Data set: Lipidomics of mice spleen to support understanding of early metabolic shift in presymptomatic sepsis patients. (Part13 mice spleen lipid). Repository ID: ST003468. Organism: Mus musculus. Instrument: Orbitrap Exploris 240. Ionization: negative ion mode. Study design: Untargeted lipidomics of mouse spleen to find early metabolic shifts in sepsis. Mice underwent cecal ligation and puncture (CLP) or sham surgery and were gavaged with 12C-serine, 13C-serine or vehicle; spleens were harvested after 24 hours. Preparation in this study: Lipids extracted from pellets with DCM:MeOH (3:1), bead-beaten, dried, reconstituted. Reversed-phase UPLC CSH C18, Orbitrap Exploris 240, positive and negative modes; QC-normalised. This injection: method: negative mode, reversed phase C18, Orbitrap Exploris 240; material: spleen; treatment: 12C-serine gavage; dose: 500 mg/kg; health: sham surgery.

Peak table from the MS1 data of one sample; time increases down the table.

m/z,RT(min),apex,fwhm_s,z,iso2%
521.082,4.11,1.9e6,4,1,29
593.122,4.11,1.1e6,4,1,-
461.116,4.11,1.0e6,5,1,29
719.149,4.11,9.7e5,5,1,-
298.047,4.11,4.4e5,5,-,-
299.044,4.11,3.2e5,5,-,-
868.049,4.11,2.8e5,5,1,94
611.133,4.11,2.6e5,6,-,-
299.027,4.11,2.2e5,5,-,-
297.047,4.12,2.1e6,5,-,-
670.119,4.12,5.5e5,4,-,-
371.066,4.12,4.1e5,5,1,18
671.121,4.12,4.1e5,5,1,-
669.118,4.13,7.6e5,5,-,-
723.147,4.13,4.0e5,8,-,-
1361.279,4.13,2.9e5,5,1,63
655.068,4.14,1.1e6,5,1,54
859.110,4.14,8.7e5,5,1,61
781.094,4.14,5.4e5,5,1,93
731.178,4.14,4.4e5,5,1,19
844.035,4.14,4.2e5,5,1,51
753.208,4.14,2.6e5,4,1,-
1350.249,4.14,2.2e5,5,1,-
808.111,4.14,2.2e5,7,1,61
768.109,4.16,1.2e6,5,1,42
667.194,4.16,7.2e5,4,1,41
711.161,4.16,5.9e5,5,1,57
815.080,4.16,5.4e5,5,1,66
834.004,4.16,4.2e5,5,1,100
1300.294,4.16,2.8e5,3,1,-
706.110,4.16,2.6e5,4,1,-
756.079,4.16,2.5e5,6,1,-
647.129,4.17,4.8e5,12,-,-
1290.264,4.17,4.0e5,4,1,-
798.034,4.17,2.6e5,5,1,107
789.139,4.17,2.5e5,5,1,75
772.136,4.17,2.4e5,5,-,-
357.013,4.17,2.3e5,6,-,-
740.021,4.18,9.2e5,5,1,50
738.021,4.18,7.7e5,7,1,-
728.121,4.18,3.1e5,18,-,-
755.079,4.18,2.9e5,6,-,-
1271.339,4.18,2.4e5,4,1,83
771.058,4.18,2.1e5,6,1,75
744.048,4.19,9.7e5,12,1,84
734.018,4.20,7.8e5,7,1,98
804.015,4.24,2.4e5,10,1,78
669.120,4.25,4.4e5,10,1,47
371.066,4.26,2.2e5,5,1,-
803.139,4.26,2.1e5,5,-,-
793.502,4.29,1.3e6,5,1,13
844.036,4.30,5.5e5,4,1,57
859.112,4.30,5.4e5,4,1,45
681.114,4.30,3.4e5,3,1,30
834.005,4.31,1.3e6,5,1,90
815.081,4.31,1.2e6,5,1,62
655.067,4.31,4.8e5,4,1,46
781.093,4.31,4.1e5,3,1,98
785.089,4.31,3.8e5,10,1,46
871.979,4.31,2.5e5,3,1,42
715.126,4.32,2.4e5,16,1,-
878.139,4.33,4.0e5,4,-,-
940.089,4.34,4.0e5,8,-,-
924.038,4.35,1.8e6,7,1,97
890.011,4.35,5.4e5,9,1,27
963.991,4.35,3.4e5,7,-,-
579.070,4.35,3.3e5,5,1,-
913.013,4.35,2.5e5,11,-,-
849.111,4.36,1.1e6,5,1,64
731.066,4.36,1.1e6,5,1,51
934.067,4.36,5.6e5,6,1,59
870.011,4.36,3.6e5,8,-,-
819.517,4.36,3.4e5,4,1,-
965.081,4.36,3.1e5,5,1,63
931.060,4.36,2.7e5,8,1,-
975.970,4.36,2.3e5,3,-,-
966.990,4.36,2.1e5,6,1,-
431.032,4.37,3.7e5,5,-,-
822.064,4.37,3.4e5,5,-,-
830.095,4.37,2.8e5,6,-,-
788.145,4.37,2.7e5,9,-,-
881.036,4.37,2.5e5,8,1,-
973.971,4.37,2.4e5,3,-,-
905.978,4.38,1.6e6,7,1,63
461.116,4.38,1.1e6,7,1,27
779.115,4.38,6.6e5,7,1,83
879.118,4.38,5.4e5,6,-,-
507.121,4.38,5.3e5,7,1,-
938.091,4.38,4.8e5,7,1,-
975.025,4.38,3.4e5,3,1,57
787.147,4.38,3.1e5,7,-,-
919.165,4.38,2.9e5,7,-,-
941.087,4.38,2.7e5,7,1,-
903.979,4.39,1.1e6,7,1,-
862.064,4.39,1.0e6,11,-,-
869.009,4.39,5.7e5,6,-,-
930.059,4.39,4.6e5,6,-,-
965.992,4.39,3.0e5,7,-,-
964.992,4.39,2.8e5,5,-,-
857.129,4.39,2.3e5,7,1,-
